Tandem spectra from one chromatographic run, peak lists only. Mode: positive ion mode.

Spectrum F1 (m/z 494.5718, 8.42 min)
<pre>
322.0108 -- 100
433.3460 -- 95
171.1403 -- 75
187.0237 -- 75
295.2468 -- 75
492.5530 -- 68
325.0231 -- 65
97.1014 -- 63
289.1710 -- 58
315.2250 -- 50
205.1049 -- 48
375.1772 -- 48
435.2152 -- 48
116.9964 -- 43
286.0916 -- 40
441.2296 -- 40
491.8940 -- 40
</pre>

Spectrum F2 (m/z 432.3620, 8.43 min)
<pre>
98.9838 -- 100
191.1106 -- 23
432.3631 -- 18
430.2409 -- 10
430.3272 -- 9
119.0838 -- 8
414.1705 -- 8
357.0828 -- 8
179.1101 -- 7
208.9104 -- 7
157.1236 -- 7
135.0762 -- 7
410.3930 -- 7
179.0058 -- 6
235.1739 -- 6
192.1096 -- 5
303.1055 -- 5
164.0896 -- 5
413.2926 -- 5
152.0875 -- 5
214.9871 -- 5
177.0823 -- 4
247.0073 -- 4
267.0884 -- 4
414.3425 -- 4
267.1678 -- 4
</pre>

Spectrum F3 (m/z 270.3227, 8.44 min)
<pre>
251.1337 -- 100
205.1939 -- 57
113.1302 -- 41
161.0967 -- 41
253.1958 -- 39
211.1733 -- 34
</pre>

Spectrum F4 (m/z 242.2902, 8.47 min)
<pre>
85.1006 -- 100
81.0470 -- 24
99.1190 -- 24
219.8791 -- 19
225.0464 -- 17
86.1047 -- 13
</pre>

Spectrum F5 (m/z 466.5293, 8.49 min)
<pre>
466.5318 -- 100
227.0428 -- 10
198.0626 -- 9
464.2389 -- 9
285.0412 -- 8
447.3924 -- 7
121.0990 -- 7
297.9767 -- 7
464.3926 -- 7
223.0558 -- 6
225.0415 -- 6
463.3759 -- 6
125.9752 -- 5
149.1294 -- 5
185.0902 -- 5
283.1719 -- 5
284.1094 -- 5
83.9531 -- 5
165.1289 -- 5
301.1060 -- 5
151.1441 -- 5
461.8359 -- 5
239.9248 -- 4
242.2824 -- 4
441.2364 -- 4
</pre>

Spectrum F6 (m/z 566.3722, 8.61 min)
<pre>
566.3684 -- 100
227.2014 -- 98
310.3065 -- 37
282.2788 -- 31
564.3791 -- 21
563.3771 -- 18
563.8865 -- 16
327.3317 -- 15
283.2847 -- 12
113.0595 -- 12
311.3187 -- 12
324.7229 -- 12
183.1877 -- 11
107.0730 -- 9
464.5190 -- 9
515.5994 -- 9
175.0948 -- 9
117.0885 -- 9
175.1363 -- 9
231.7990 -- 9
451.8677 -- 9
323.2056 -- 8
189.1299 -- 8
199.1681 -- 8
228.2015 -- 7
256.2291 -- 7
377.2933 -- 7
563.3294 -- 7
</pre>

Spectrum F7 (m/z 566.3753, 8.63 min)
<pre>
566.3714 -- 100
310.3091 -- 38
282.2796 -- 28
227.2006 -- 27
281.2986 -- 16
309.3272 -- 15
311.3218 -- 15
117.0886 -- 13
283.2754 -- 13
327.3377 -- 13
157.0868 -- 10
564.3893 -- 10
199.1768 -- 9
179.1114 -- 9
204.1475 -- 9
563.4818 -- 8
175.1358 -- 8
277.2341 -- 8
563.5355 -- 8
328.3581 -- 7
224.1719 -- 7
199.1351 -- 7
299.3024 -- 7
312.3024 -- 7
369.3621 -- 7
481.4172 -- 7
249.2224 -- 6
258.2045 -- 6
</pre>

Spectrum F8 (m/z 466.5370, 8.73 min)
<pre>
466.5378 -- 100
175.1339 -- 10
267.1602 -- 9
168.0949 -- 6
215.2520 -- 6
299.0665 -- 6
226.2110 -- 5
283.1735 -- 5
409.2474 -- 5
107.0845 -- 4
135.0090 -- 4
390.1017 -- 4
352.3215 -- 4
207.1099 -- 4
300.0605 -- 4
138.9452 -- 4
211.0043 -- 4
351.1429 -- 4
462.8858 -- 3
281.0472 -- 3
127.0791 -- 3
</pre>

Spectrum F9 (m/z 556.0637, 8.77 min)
<pre>
117.0896 -- 100
186.1262 -- 74
554.4130 -- 70
553.4076 -- 52
81.0305 -- 44
175.1351 -- 40
215.1442 -- 32
233.1703 -- 28
273.1866 -- 24
262.2030 -- 23
157.1063 -- 22
291.2165 -- 20
553.3314 -- 19
244.1663 -- 17
117.0680 -- 15
204.1278 -- 14
553.8389 -- 14
364.7911 -- 13
146.1135 -- 12
190.9025 -- 12
157.0846 -- 11
176.1374 -- 10
539.4283 -- 10
99.1126 -- 10
86.0598 -- 9
315.2878 -- 9
522.8719 -- 9
87.0420 -- 9
</pre>

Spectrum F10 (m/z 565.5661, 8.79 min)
<pre>
310.3091 -- 100
565.5610 -- 68
282.2804 -- 50
299.3100 -- 21
281.2926 -- 20
166.1206 -- 19
311.3125 -- 16
227.1977 -- 13
139.1162 -- 13
283.2839 -- 13
545.3814 -- 12
524.4505 -- 11
309.3293 -- 9
155.1419 -- 9
159.1429 -- 9
391.3332 -- 9
291.2078 -- 9
562.4870 -- 8
563.5016 -- 8
247.8323 -- 8
102.0629 -- 8
101.0593 -- 7
117.0935 -- 7
215.1503 -- 7
282.1852 -- 7
99.0407 -- 7
219.1648 -- 7
255.1615 -- 7
</pre>

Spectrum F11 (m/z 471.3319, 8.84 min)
<pre>
471.3278 -- 100
469.6874 -- 10
84.0441 -- 10
468.5295 -- 9
469.2362 -- 8
469.3546 -- 8
379.1565 -- 7
114.0600 -- 7
442.2909 -- 7
262.8334 -- 7
187.1001 -- 6
399.7972 -- 6
221.1040 -- 6
468.2570 -- 6
469.4486 -- 6
230.9836 -- 6
468.4829 -- 5
135.0766 -- 5
</pre>

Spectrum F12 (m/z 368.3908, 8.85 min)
<pre>
368.3925 -- 100
183.1867 -- 20
200.1990 -- 11
117.0891 -- 10
350.3228 -- 9
100.0760 -- 8
93.0908 -- 7
167.0500 -- 5
322.2859 -- 5
285.0003 -- 5
299.0374 -- 5
168.0679 -- 5
256.2651 -- 4
300.7954 -- 4
203.1325 -- 4
349.3145 -- 4
</pre>

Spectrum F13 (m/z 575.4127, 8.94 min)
<pre>
175.1328 -- 100
117.0903 -- 89
233.1794 -- 39
573.3586 -- 39
215.1454 -- 35
204.1539 -- 22
99.0798 -- 15
573.4480 -- 14
291.2219 -- 12
434.4225 -- 12
521.9603 -- 12
132.0493 -- 11
559.5012 -- 11
147.0498 -- 11
233.1137 -- 11
273.1705 -- 11
292.2241 -- 11
124.0825 -- 10
487.3492 -- 10
273.6952 -- 10
458.7806 -- 10
405.3734 -- 10
240.1829 -- 9
244.1691 -- 9
486.6586 -- 9
97.0695 -- 9
103.0713 -- 9
407.2980 -- 9
</pre>

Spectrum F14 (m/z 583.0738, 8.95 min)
<pre>
117.0921 -- 100
175.1325 -- 73
244.1624 -- 64
215.1446 -- 48
273.1877 -- 45
313.2043 -- 44
99.0807 -- 41
81.0284 -- 40
185.1333 -- 35
233.1711 -- 35
176.1424 -- 34
581.4448 -- 34
229.1498 -- 33
581.2805 -- 31
427.3150 -- 30
574.4091 -- 30
580.2556 -- 30
535.5286 -- 29
165.1014 -- 27
328.6712 -- 27
579.6014 -- 27
349.2562 -- 26
563.5421 -- 26
139.1026 -- 25
186.1224 -- 25
309.2973 -- 25
330.2315 -- 25
525.3254 -- 25
</pre>

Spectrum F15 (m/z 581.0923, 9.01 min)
<pre>
579.5427 -- 100
117.0890 -- 52
282.2792 -- 45
227.2012 -- 39
233.1742 -- 34
324.2912 -- 34
296.2572 -- 30
175.1314 -- 27
215.1485 -- 27
579.2570 -- 25
81.0289 -- 20
137.1138 -- 20
247.8279 -- 20
133.0886 -- 18
255.2330 -- 18
323.3022 -- 18
244.1661 -- 18
485.8524 -- 16
273.1881 -- 16
259.8521 -- 15
115.0739 -- 15
313.2006 -- 15
529.5179 -- 15
545.0023 -- 15
101.1008 -- 14
245.1741 -- 14
310.3120 -- 14
340.2545 -- 14
</pre>

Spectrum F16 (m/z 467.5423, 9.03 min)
<pre>
467.5364 -- 100
167.0515 -- 29
84.0870 -- 20
239.1477 -- 19
89.0578 -- 18
121.1026 -- 18
357.0598 -- 18
133.0858 -- 16
410.3085 -- 16
284.8037 -- 15
122.1109 -- 14
157.1204 -- 14
195.1766 -- 14
407.2439 -- 13
464.5105 -- 13
85.1001 -- 11
134.0920 -- 11
82.9415 -- 11
449.8180 -- 11
207.2009 -- 10
409.1776 -- 10
421.3539 -- 10
425.0262 -- 10
350.9396 -- 9
436.3804 -- 9
293.2375 -- 8
451.3788 -- 8
</pre>

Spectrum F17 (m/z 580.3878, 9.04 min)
<pre>
580.3929 -- 100
117.0902 -- 41
175.1316 -- 24
233.1778 -- 22
186.1226 -- 19
81.0302 -- 18
282.2810 -- 15
247.8320 -- 13
430.2698 -- 13
87.0447 -- 11
324.2919 -- 11
255.2287 -- 10
302.2157 -- 9
351.2343 -- 9
118.0964 -- 8
297.0326 -- 8
157.1031 -- 8
578.4490 -- 8
76.0432 -- 7
577.3891 -- 7
305.8756 -- 7
316.1986 -- 7
536.5308 -- 7
115.0783 -- 7
203.1292 -- 7
541.4686 -- 7
561.4781 -- 7
146.1152 -- 7
</pre>

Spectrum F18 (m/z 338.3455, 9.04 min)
<pre>
338.3452 -- 100
139.1104 -- 14
97.1010 -- 12
137.1351 -- 12
86.0605 -- 11
125.1375 -- 11
111.1185 -- 10
121.1038 -- 8
157.0329 -- 8
199.1850 -- 8
95.0834 -- 7
214.8155 -- 7
170.1512 -- 7
168.1436 -- 6
303.2971 -- 6
207.2072 -- 6
321.3087 -- 6
336.1805 -- 5
</pre>

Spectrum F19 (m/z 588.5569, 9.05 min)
<pre>
588.5538 -- 100
117.0898 -- 40
175.1327 -- 31
352.2545 -- 22
475.1974 -- 17
531.2502 -- 16
586.0353 -- 14
586.0126 -- 13
281.1593 -- 13
273.6944 -- 13
420.1470 -- 13
189.1691 -- 12
491.3120 -- 11
586.4142 -- 10
310.2855 -- 9
233.1806 -- 9
156.0958 -- 9
176.1398 -- 9
186.1256 -- 9
186.8726 -- 9
215.1442 -- 9
583.8829 -- 9
271.1892 -- 8
273.1854 -- 8
314.2023 -- 8
145.0792 -- 8
190.1735 -- 8
101.0960 -- 8
</pre>

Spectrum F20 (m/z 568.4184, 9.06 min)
<pre>
310.3109 -- 100
565.5667 -- 99
282.2795 -- 95
566.5696 -- 42
283.2835 -- 26
311.3160 -- 23
327.3401 -- 20
309.3269 -- 17
299.3071 -- 14
281.2975 -- 10
175.1328 -- 6
117.0919 -- 4
328.3412 -- 4
312.3185 -- 3
300.3069 -- 3
227.2032 -- 2
233.1686 -- 2
301.3108 -- 2
99.0821 -- 2
284.2817 -- 2
87.0431 -- 1
291.2221 -- 1
</pre>

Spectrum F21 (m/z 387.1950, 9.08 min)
<pre>
385.2576 -- 100
341.2016 -- 27
91.0512 -- 17
323.3177 -- 15
155.0679 -- 14
217.0821 -- 14
284.8111 -- 14
142.8481 -- 13
369.1273 -- 13
109.0622 -- 13
265.0647 -- 13
340.3406 -- 12
385.1961 -- 12
359.8689 -- 11
175.0483 -- 10
81.0340 -- 10
121.0612 -- 10
274.2620 -- 10
201.1653 -- 9
283.1549 -- 9
339.3369 -- 9
265.0172 -- 9
340.7682 -- 9
385.6673 -- 9
</pre>

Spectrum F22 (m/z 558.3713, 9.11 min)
<pre>
124.0881 -- 100
558.3701 -- 67
357.2763 -- 42
515.3051 -- 29
190.9019 -- 23
175.1403 -- 22
555.4550 -- 22
556.4012 -- 19
233.2210 -- 17
88.0490 -- 16
131.0903 -- 16
225.0650 -- 16
117.0956 -- 15
227.1956 -- 15
233.1658 -- 14
347.1593 -- 14
424.2997 -- 14
115.0750 -- 14
302.2421 -- 14
378.2356 -- 14
156.0751 -- 13
223.1720 -- 13
255.1376 -- 13
371.2253 -- 12
389.3378 -- 12
407.2945 -- 12
115.0948 -- 12
133.1019 -- 12
</pre>

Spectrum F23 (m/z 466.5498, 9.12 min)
<pre>
202.1892 -- 100
464.3124 -- 97
139.0804 -- 88
149.0275 -- 85
225.0387 -- 79
356.0602 -- 74
453.2980 -- 71
117.0954 -- 68
245.1496 -- 65
357.2366 -- 59
229.1100 -- 56
242.2793 -- 56
305.0632 -- 56
134.0876 -- 53
421.3460 -- 53
239.1516 -- 50
299.0596 -- 50
407.2258 -- 50
381.3251 -- 47
</pre>

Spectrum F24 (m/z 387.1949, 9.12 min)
<pre>
387.1965 -- 100
341.1994 -- 17
385.2582 -- 12
95.0857 -- 9
107.9644 -- 7
202.0279 -- 7
111.1097 -- 7
321.1461 -- 7
119.0906 -- 6
283.1481 -- 6
371.2272 -- 5
385.2925 -- 5
341.2694 -- 4
</pre>

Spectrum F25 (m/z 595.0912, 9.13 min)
<pre>
117.0898 -- 100
310.3145 -- 67
175.1320 -- 52
87.0447 -- 42
233.1815 -- 34
186.1266 -- 33
215.1440 -- 33
115.0727 -- 28
309.3322 -- 24
593.5343 -- 22
291.2249 -- 20
301.2174 -- 18
255.2295 -- 16
593.3916 -- 16
101.1038 -- 13
231.2121 -- 13
273.2006 -- 13
371.2425 -- 13
448.2931 -- 13
199.1448 -- 12
244.0660 -- 12
282.2687 -- 12
295.0767 -- 12
239.8390 -- 12
177.1074 -- 12
81.0330 -- 11
551.3352 -- 11
77.0576 -- 10
</pre>

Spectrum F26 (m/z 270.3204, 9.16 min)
<pre>
270.3165 -- 100
213.1407 -- 10
195.1338 -- 8
183.1352 -- 7
189.1113 -- 6
268.2352 -- 6
210.1928 -- 6
226.2575 -- 5
197.0944 -- 5
219.2375 -- 5
</pre>

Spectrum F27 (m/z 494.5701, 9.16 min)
<pre>
494.5658 -- 100
98.9842 -- 24
87.0425 -- 17
267.1720 -- 9
357.4253 -- 7
453.3306 -- 6
116.9899 -- 6
255.2238 -- 6
137.0364 -- 5
137.1348 -- 5
133.0679 -- 5
158.1235 -- 5
345.2451 -- 5
259.2826 -- 5
152.1517 -- 4
492.5380 -- 4
274.2090 -- 4
133.0857 -- 4
475.3086 -- 4
476.3498 -- 4
127.1109 -- 4
197.1865 -- 4
250.2568 -- 3
417.2019 -- 3
315.2137 -- 3
394.2792 -- 3
450.4720 -- 3
256.1997 -- 3
</pre>

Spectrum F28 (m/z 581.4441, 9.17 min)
<pre>
581.4409 -- 100
579.5558 -- 27
87.0447 -- 23
311.3093 -- 16
175.1338 -- 14
579.3463 -- 14
561.4882 -- 12
281.2182 -- 12
310.3076 -- 12
324.7283 -- 12
256.2285 -- 11
579.2480 -- 11
248.1702 -- 10
475.2778 -- 10
229.1358 -- 9
240.8889 -- 9
237.2167 -- 9
406.0916 -- 9
252.1450 -- 9
494.3072 -- 9
121.1003 -- 8
415.2868 -- 8
521.2644 -- 8
579.9023 -- 8
190.9030 -- 8
291.2119 -- 8
393.3612 -- 8
207.1793 -- 8
</pre>

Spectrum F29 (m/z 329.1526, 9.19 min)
<pre>
207.1274 -- 100
327.2019 -- 82
311.3249 -- 67
317.0662 -- 67
327.3087 -- 60
152.9741 -- 58
109.0990 -- 56
231.1310 -- 53
210.8936 -- 51
240.1371 -- 51
219.1956 -- 47
282.9062 -- 47
202.1857 -- 44
286.3030 -- 42
180.9144 -- 40
247.2377 -- 40
</pre>

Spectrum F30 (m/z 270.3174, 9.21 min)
<pre>
270.3167 -- 100
251.2025 -- 8
250.1845 -- 6
193.1957 -- 6
234.1796 -- 5
147.1180 -- 5
102.0922 -- 5
</pre>

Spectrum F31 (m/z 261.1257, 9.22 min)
<pre>
79.0178 -- 100
184.0853 -- 82
</pre>

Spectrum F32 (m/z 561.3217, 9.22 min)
<pre>
561.3272 -- 100
310.3077 -- 75
559.3826 -- 67
282.2798 -- 54
281.2973 -- 23
124.0889 -- 19
311.3181 -- 13
559.5210 -- 12
87.0459 -- 11
241.8898 -- 8
261.2404 -- 8
309.3456 -- 8
189.1256 -- 7
145.0856 -- 7
285.1360 -- 7
327.3288 -- 7
124.0568 -- 7
137.1364 -- 7
294.2074 -- 7
117.0906 -- 6
291.2215 -- 6
203.1804 -- 6
182.1626 -- 6
90.9728 -- 5
457.2856 -- 5
559.4647 -- 5
88.0392 -- 5
340.0291 -- 5
</pre>

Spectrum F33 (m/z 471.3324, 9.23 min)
<pre>
471.3277 -- 100
468.5453 -- 9
468.4958 -- 7
427.2445 -- 6
451.3159 -- 6
469.2881 -- 6
85.1025 -- 5
333.2761 -- 5
469.2353 -- 5
344.2954 -- 5
408.2772 -- 5
468.2953 -- 5
358.1226 -- 4
141.1342 -- 4
469.0260 -- 4
289.1583 -- 4
326.3010 -- 3
</pre>

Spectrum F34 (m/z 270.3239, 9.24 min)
<pre>
85.0639 -- 100
192.1791 -- 87
85.0980 -- 81
254.1889 -- 77
143.1002 -- 71
</pre>

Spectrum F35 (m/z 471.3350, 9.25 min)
<pre>
471.3320 -- 100
221.1461 -- 10
467.1414 -- 10
175.0608 -- 10
369.1880 -- 10
199.0603 -- 9
455.4477 -- 9
87.0552 -- 9
205.1842 -- 8
425.3213 -- 8
309.1819 -- 8
411.1102 -- 7
275.1725 -- 7
468.5319 -- 7
174.0972 -- 6
284.1809 -- 6
284.8106 -- 6
469.1868 -- 6
469.3531 -- 6
468.3335 -- 6
351.2029 -- 5
420.4567 -- 5
185.1338 -- 5
</pre>

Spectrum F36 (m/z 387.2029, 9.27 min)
<pre>
387.2003 -- 100
385.2649 -- 22
342.2041 -- 17
385.3499 -- 17
210.0573 -- 9
287.0970 -- 8
339.3479 -- 8
95.0862 -- 7
210.1979 -- 7
321.3128 -- 7
319.8007 -- 6
340.2679 -- 6
371.2174 -- 6
322.3169 -- 6
233.1907 -- 5
341.2234 -- 5
256.1842 -- 4
317.9958 -- 4
</pre>

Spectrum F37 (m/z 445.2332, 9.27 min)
<pre>
443.3312 -- 100
399.2382 -- 20
391.7111 -- 11
165.0814 -- 9
193.0813 -- 9
347.2666 -- 9
371.3771 -- 8
359.1776 -- 8
400.2158 -- 8
107.9670 -- 8
429.0908 -- 6
147.1125 -- 6
181.9448 -- 6
299.0639 -- 6
359.0391 -- 6
245.1525 -- 6
149.1356 -- 5
183.0636 -- 5
229.0664 -- 5
283.1719 -- 5
</pre>

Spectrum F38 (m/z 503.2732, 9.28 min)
<pre>
457.2739 -- 100
501.3321 -- 59
247.2200 -- 56
457.0001 -- 52
500.2027 -- 48
293.1906 -- 41
500.3125 -- 39
87.0419 -- 37
117.0938 -- 36
169.0426 -- 36
161.1336 -- 35
357.1439 -- 35
367.2361 -- 35
455.1664 -- 35
485.3407 -- 32
407.3499 -- 31
463.1012 -- 31
409.2867 -- 30
275.1905 -- 28
311.2959 -- 28
320.9814 -- 26
399.2450 -- 26
500.4766 -- 25
255.1553 -- 23
501.4704 -- 23
179.1093 -- 20
263.2552 -- 20
</pre>

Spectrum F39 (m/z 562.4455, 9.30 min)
<pre>
282.2804 -- 100
559.3822 -- 77
310.3106 -- 70
562.4493 -- 59
311.3172 -- 23
560.3790 -- 17
281.3027 -- 16
299.3020 -- 16
124.0901 -- 9
559.5200 -- 9
309.3232 -- 7
559.3056 -- 6
186.1258 -- 6
283.2818 -- 6
393.3300 -- 5
560.5229 -- 5
299.3400 -- 4
133.1047 -- 4
560.4610 -- 4
87.0435 -- 4
175.1327 -- 4
177.1627 -- 4
312.3129 -- 4
127.1492 -- 4
560.2207 -- 4
372.2272 -- 4
515.3047 -- 4
226.1209 -- 4
</pre>

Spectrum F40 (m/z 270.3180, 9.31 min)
<pre>
270.3156 -- 100
85.1003 -- 15
235.1635 -- 10
209.1935 -- 8
99.0827 -- 7
</pre>

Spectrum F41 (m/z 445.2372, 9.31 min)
<pre>
445.2413 -- 100
443.3394 -- 44
443.3038 -- 10
399.2300 -- 8
372.2464 -- 6
327.1844 -- 6
427.3499 -- 6
245.1184 -- 5
391.2798 -- 5
397.2762 -- 5
147.0684 -- 5
341.1898 -- 5
442.8494 -- 4
318.9230 -- 4
235.1503 -- 4
238.1498 -- 4
443.7292 -- 4
136.0560 -- 3
166.0994 -- 3
306.2659 -- 3
278.1046 -- 3
400.0414 -- 3
443.4005 -- 3
387.2080 -- 3
</pre>

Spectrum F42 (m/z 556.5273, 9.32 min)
<pre>
556.5341 -- 100
554.4171 -- 46
87.0453 -- 37
553.8468 -- 31
266.2846 -- 28
124.0858 -- 27
538.5399 -- 23
261.1696 -- 21
539.5311 -- 21
203.1341 -- 21
284.2884 -- 16
536.4998 -- 14
145.0890 -- 13
221.1540 -- 13
270.2771 -- 13
240.0127 -- 12
379.7081 -- 12
553.3445 -- 12
208.2101 -- 11
239.9805 -- 11
204.1376 -- 11
227.2041 -- 11
125.0903 -- 10
285.6837 -- 10
475.6878 -- 9
553.4102 -- 9
123.0403 -- 9
164.1508 -- 9
</pre>

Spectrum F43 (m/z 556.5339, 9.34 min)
<pre>
556.5341 -- 100
87.0427 -- 29
538.5206 -- 24
124.0855 -- 22
284.2995 -- 19
554.5206 -- 16
554.3666 -- 16
89.0580 -- 15
326.3119 -- 15
371.0988 -- 15
554.4310 -- 14
261.1669 -- 13
509.4127 -- 13
270.2675 -- 13
145.0876 -- 12
536.5049 -- 12
554.3209 -- 11
520.5079 -- 11
537.5190 -- 10
538.0139 -- 9
553.8394 -- 9
233.1724 -- 9
535.5096 -- 9
394.3836 -- 9
221.1135 -- 8
254.2497 -- 8
309.3079 -- 8
214.1363 -- 8
</pre>

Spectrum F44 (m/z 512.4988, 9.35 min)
<pre>
512.5007 -- 100
227.2036 -- 52
494.4966 -- 48
509.5871 -- 45
133.0866 -- 42
510.4023 -- 40
228.2400 -- 35
476.1071 -- 35
283.1791 -- 33
253.2604 -- 31
204.1384 -- 30
229.2411 -- 28
98.9829 -- 27
465.3904 -- 27
327.1920 -- 27
242.2474 -- 26
495.5009 -- 26
271.2818 -- 25
505.7969 -- 23
95.0868 -- 21
275.2796 -- 21
495.3951 -- 21
489.8125 -- 20
226.2474 -- 20
450.3497 -- 20
264.2725 -- 19
296.2596 -- 19
510.5088 -- 19
</pre>

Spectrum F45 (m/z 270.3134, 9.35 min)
<pre>
270.3158 -- 100
184.8765 -- 10
216.0895 -- 9
85.1007 -- 9
235.1293 -- 9
211.0165 -- 7
123.0368 -- 6
195.1016 -- 6
</pre>

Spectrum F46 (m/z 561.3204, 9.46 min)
<pre>
561.3246 -- 100
559.3763 -- 76
282.2788 -- 54
310.3150 -- 22
299.3041 -- 16
309.3273 -- 15
327.3359 -- 15
559.5142 -- 15
124.0861 -- 14
283.2629 -- 11
515.3258 -- 7
289.1046 -- 7
281.2883 -- 6
281.3163 -- 6
98.9803 -- 6
131.0892 -- 6
317.1817 -- 6
543.2889 -- 6
171.0169 -- 5
117.0884 -- 5
404.4667 -- 5
264.2693 -- 5
125.0588 -- 5
308.2942 -- 5
528.1557 -- 5
165.0957 -- 4
389.2521 -- 4
122.0916 -- 4
</pre>

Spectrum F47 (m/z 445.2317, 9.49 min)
<pre>
443.3282 -- 100
443.2935 -- 56
341.2337 -- 28
399.2358 -- 27
353.0058 -- 25
108.0912 -- 21
139.0786 -- 21
174.0951 -- 21
404.3698 -- 20
314.1326 -- 17
359.0391 -- 17
342.1942 -- 16
400.2402 -- 15
325.9764 -- 14
443.4459 -- 13
116.0684 -- 13
443.2591 -- 13
</pre>

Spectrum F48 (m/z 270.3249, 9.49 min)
<pre>
85.1027 -- 100
160.0986 -- 52
102.0707 -- 49
189.1123 -- 46
158.9818 -- 44
220.8866 -- 44
213.1321 -- 43
113.1284 -- 28
</pre>

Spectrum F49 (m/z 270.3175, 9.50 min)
<pre>
270.3134 -- 100
85.1013 -- 14
146.0849 -- 11
93.0687 -- 6
230.2485 -- 5
173.0969 -- 5
252.1610 -- 4
</pre>

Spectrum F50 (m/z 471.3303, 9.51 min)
<pre>
471.3265 -- 100
283.1822 -- 8
353.2367 -- 8
161.1361 -- 7
468.5448 -- 7
303.1107 -- 7
396.2052 -- 7
450.4552 -- 7
217.1983 -- 6
93.0658 -- 6
233.1782 -- 5
469.2787 -- 5
468.9744 -- 5
469.2083 -- 5
469.2409 -- 5
426.2919 -- 4
135.9712 -- 4
300.7831 -- 4
177.0527 -- 4
427.2599 -- 3
</pre>

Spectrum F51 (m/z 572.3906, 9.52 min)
<pre>
572.3934 -- 100
227.2017 -- 33
312.2501 -- 31
569.3718 -- 26
569.4009 -- 25
570.3361 -- 25
552.5347 -- 24
570.4370 -- 24
266.2880 -- 23
570.4902 -- 23
402.8811 -- 20
332.3018 -- 18
335.2179 -- 18
509.4806 -- 18
284.2980 -- 17
155.0670 -- 16
269.2245 -- 16
283.1684 -- 16
568.8913 -- 16
554.4694 -- 15
570.5306 -- 15
268.2556 -- 14
513.5253 -- 14
569.4597 -- 14
266.1785 -- 14
286.3517 -- 14
314.2594 -- 14
534.5144 -- 14
</pre>

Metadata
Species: Homo sapiens
MS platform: maXis impact HD
Preparation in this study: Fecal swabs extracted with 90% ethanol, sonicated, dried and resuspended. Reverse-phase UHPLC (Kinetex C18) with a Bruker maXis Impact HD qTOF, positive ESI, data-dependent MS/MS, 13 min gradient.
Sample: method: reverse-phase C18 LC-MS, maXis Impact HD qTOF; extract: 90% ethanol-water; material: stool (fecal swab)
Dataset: American Gut Phase 1 - Metabolomics
Accession: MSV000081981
